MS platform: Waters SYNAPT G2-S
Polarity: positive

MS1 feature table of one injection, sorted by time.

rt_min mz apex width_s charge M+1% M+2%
18.54 669.6195 5.6e2 37 - - -
18.54 119.0859 5.5e2 49 - - -
18.54 644.4909 5.4e2 74 - - -
18.54 711.2067 5.4e2 94 - - -
18.54 136.0627 5.4e2 49 - - -
18.54 745.5373 5.0e2 49 - - -
18.54 768.7018 4.2e2 32 - - -
18.54 196.1701 3.9e2 45 - - -
18.62 307.0430 1.7e3 53 - - -
18.62 283.2621 1.3e3 262 - - -
18.62 363.3086 7.8e2 69 - - -
18.62 193.1702 7.6e2 98 - - -
18.62 328.2080 6.9e2 41 - - -
18.62 207.1492 6.7e2 143 - - -
18.62 803.6398 6.7e2 41 - - -
18.62 496.4190 6.1e2 53 - - -
18.62 848.7653 5.8e2 139 - - -
18.62 282.2058 4.7e2 41 - - -
18.62 211.1800 4.7e2 25 - - -
18.62 340.3920 4.4e2 29 - - -
18.62 839.6160 4.1e2 34 - - -
18.62 731.1344 3.8e2 41 - - -
18.68 137.0459 1.7e3 32 - - -
18.68 309.2168 1.6e3 373 - - -
18.68 228.1016 8.7e2 106 - - -
18.68 652.4079 6.9e2 172 - - -
18.68 354.2836 6.6e2 206 - - -
18.68 162.0920 6.3e2 164 - - -
18.68 325.3274 6.3e2 234 - - -
18.68 295.2054 6.1e2 54 - - -
18.68 355.2176 6.0e2 78 - - -
18.68 506.1054 5.3e2 37 - - -
18.68 281.1859 5.2e2 53 - - -
18.68 825.7686 4.9e2 29 - - -
18.68 179.1181 4.2e2 41 - - -
18.74 539.1605 9.1e2 164 - - -
18.74 182.1902 8.9e2 196 - - -
18.74 701.4099 8.5e2 61 - - -
18.74 347.3132 8.3e2 287 - - -
18.74 427.3881 7.8e2 282 - - -
18.74 325.2114 7.2e2 206 - - -
18.74 614.1682 7.0e2 37 - - -
18.74 401.2637 6.7e2 66 - - -
18.74 285.2897 6.3e2 57 - - -
18.74 375.2117 4.4e2 29 - - -
18.74 773.5726 4.3e2 29 - - -
18.74 109.1015 3.9e2 53 - - -
18.82 170.1653 1.5e3 78 - - -
18.82 415.2512 1.2e3 155 - - -
18.82 439.1991 8.8e2 181 - - -
18.82 399.3574 6.8e2 246 - - -
18.82 271.1519 6.2e2 69 - - -
18.82 759.5669 6.0e2 25 - - -
18.82 782.1405 5.6e2 32 - - -
18.82 813.6267 4.7e2 57 - - -
18.82 235.1808 4.7e2 45 - - -
18.82 437.3123 4.4e2 45 - - -
18.82 509.4543 3.7e2 37 - - -
18.88 538.1703 7.5e2 36 - - -
18.88 533.3395 7.0e2 103 - - -
18.88 520.1379 6.9e2 57 - - -
18.88 764.2169 6.0e2 53 - - -
18.88 264.1943 5.9e2 20 - - -
18.88 615.1775 5.7e2 98 - - -
18.88 315.1770 5.6e2 172 - - -
18.88 634.4477 5.1e2 54 - - -
18.88 369.3497 4.4e2 41 - - -
18.96 294.2056 1.4e3 267 - - -
18.96 241.2352 1.4e3 102 - - -
18.96 207.1858 9.0e2 108 - - -
18.96 327.0772 8.0e2 152 - - -
18.96 251.0459 7.4e2 246 - - -
18.96 564.3621 4.7e2 41 - - -
18.96 628.4973 4.6e2 81 - - -
18.96 370.3849 4.5e2 41 - - -
18.96 725.5192 3.8e2 29 - - -
19.02 214.2526 1.9e3 258 - - -
19.02 763.2257 1.2e3 53 - - -
19.02 210.1848 1.2e3 274 - - -
19.02 292.1906 5.8e2 135 - - -
19.02 740.4580 5.7e2 20 - - -
19.02 375.2183 5.4e2 29 - - -
19.02 195.1124 4.9e2 44 - - -
19.02 174.1246 4.8e2 90 - - -
19.02 153.0913 4.8e2 44 - - -
19.02 579.5301 4.6e2 71 - - -
19.02 503.2997 4.3e2 29 - - -
19.02 335.1667 4.3e2 54 - - -
19.02 703.4968 4.3e2 41 - - -
19.02 313.3234 4.1e2 45 - - -
19.10 459.4737 1.9e3 111 - - -
19.10 184.1808 1.5e3 110 - - -
19.10 166.1340 6.6e2 98 - - -
19.10 388.2522 6.5e2 143 - - -
19.10 813.6386 5.1e2 45 - - -
19.10 774.5952 5.1e2 25 - - -
19.10 844.6748 4.7e2 83 - - -
19.16 341.3515 7.6e2 282 - - -
19.16 813.6000 5.9e2 34 - - -
19.16 633.1075 5.8e2 69 - - -
19.16 746.5475 5.2e2 103 - - -
19.16 760.5804 5.1e2 86 - - -
19.16 149.0602 4.8e2 93 - - -
19.16 309.1908 4.6e2 37 - - -
19.16 521.1324 4.4e2 45 - - -
19.22 324.3254 2.1e3 290 - - -
19.22 499.1483 1.1e3 83 - - -
19.22 432.2781 9.2e2 192 - - -
19.22 552.6326 8.2e2 287 - - -
19.22 371.3252 8.1e2 128 - - -
19.22 305.1850 8.1e2 98 - - -
19.22 710.2111 7.7e2 64 - - -
19.22 816.6333 6.7e2 74 - - -
19.22 792.6689 6.6e2 69 1 69 -
19.22 382.2537 6.4e2 94 - - -
19.22 238.1799 5.0e2 20 - - -
19.22 732.5467 3.9e2 25 - - -
19.22 615.4493 3.4e2 37 - - -
19.30 153.1389 1.1e3 123 - - -
19.30 241.2715 1.1e3 258 - - -
19.30 495.2646 8.2e2 177 - - -
19.30 328.2092 6.6e2 209 - - -
19.30 343.0734 6.4e2 106 - - -
19.30 184.1695 6.2e2 294 - - -
19.30 476.2986 5.3e2 37 - - -
19.30 814.6165 4.1e2 54 - - -
19.36 780.1476 1.7e3 123 - - -
19.36 124.0872 1.2e3 201 - - -
19.36 429.2378 9.0e2 155 - - -
19.36 277.1902 8.6e2 135 - - -
19.36 845.6823 7.8e2 50 - - -
19.36 658.5050 7.0e2 41 - - -
19.36 640.5868 6.2e2 115 - - -
19.36 688.5168 5.2e2 81 - - -
19.36 540.4445 4.8e2 37 - - -
19.36 198.1603 4.7e2 29 - - -
19.36 163.0747 3.8e2 37 - - -
19.36 496.4183 3.8e2 34 - - -
19.36 759.5591 3.6e2 25 - - -
19.44 439.1943 9.8e2 49 - - -
19.44 376.3557 9.8e2 184 - - -
19.44 652.4095 7.7e2 147 - - -
19.44 470.5774 6.5e2 204 - - -
19.44 632.1110 6.5e2 135 - - -
19.44 221.1370 5.5e2 90 - - -
19.44 457.2699 5.3e2 66 - - -
19.44 709.1241 4.5e2 78 - - -
19.44 308.2328 4.4e2 49 - - -
19.44 304.7433 4.4e2 36 - - -
19.44 224.1636 4.3e2 50 - - -
19.50 707.1266 1.6e3 128 - - -
19.50 340.3937 4.7e2 41 - - -
19.50 253.1900 4.6e2 36 - - -
19.50 774.5889 4.6e2 44 - - -
19.50 428.3712 4.5e2 57 - - -
19.50 820.7371 4.5e2 25 - - -
19.50 764.5379 4.3e2 32 - - -
19.50 832.6843 4.1e2 33 - - -
19.50 279.2035 3.7e2 32 - - -
19.50 731.1393 3.5e2 29 - - -
19.58 608.3828 1.1e3 201 - - -
19.58 250.1912 9.4e2 54 - - -
19.58 591.3880 5.0e2 34 - - -
19.58 681.4906 4.9e2 44 - - -
19.58 787.6120 4.8e2 29 - - -
19.58 644.4908 4.7e2 49 - - -
19.58 672.5186 4.3e2 33 - - -
19.58 153.1022 4.0e2 25 - - -
19.64 608.3881 9.3e2 115 - - -
19.64 520.3317 8.9e2 94 - - -
19.64 473.3172 5.1e2 49 - - -
19.64 213.2404 4.7e2 57 - - -
19.64 252.1963 4.0e2 99 - - -
19.64 828.5176 3.4e2 29 - - -
19.70 375.2161 9.4e2 41 - - -
19.70 476.3043 8.6e2 267 - - -
19.70 454.6027 6.0e2 169 - - -
19.70 211.1813 6.0e2 25 - - -
19.70 570.5926 5.4e2 164 - - -
19.70 110.0714 4.9e2 29 - - -
19.78 781.1458 1.7e3 110 - - -
19.78 723.5160 1.2e3 86 1 32 -
19.78 224.1274 7.5e2 275 - - -
19.78 817.6510 6.8e2 57 - - -
19.78 468.5795 6.3e2 180 - - -
19.78 702.4094 5.6e2 49 - - -
19.78 389.2508 4.6e2 37 - - -
19.84 177.1121 1.2e3 243 - - -
19.84 621.3919 7.3e2 120 - - -
19.84 318.2777 6.8e2 115 - - -
19.84 452.6064 6.2e2 184 - - -
19.84 764.2068 4.3e2 54 - - -
19.92 780.1588 1.0e3 24 - - -
19.92 220.1691 5.3e2 176 - - -
19.92 611.3531 4.9e2 115 - - -
19.92 272.2573 4.6e2 103 - - -
19.92 284.2947 4.5e2 25 - - -
19.92 335.3391 4.4e2 57 - - -
19.92 773.5735 4.0e2 24 - - -
19.98 489.3164 7.3e2 131 - - -
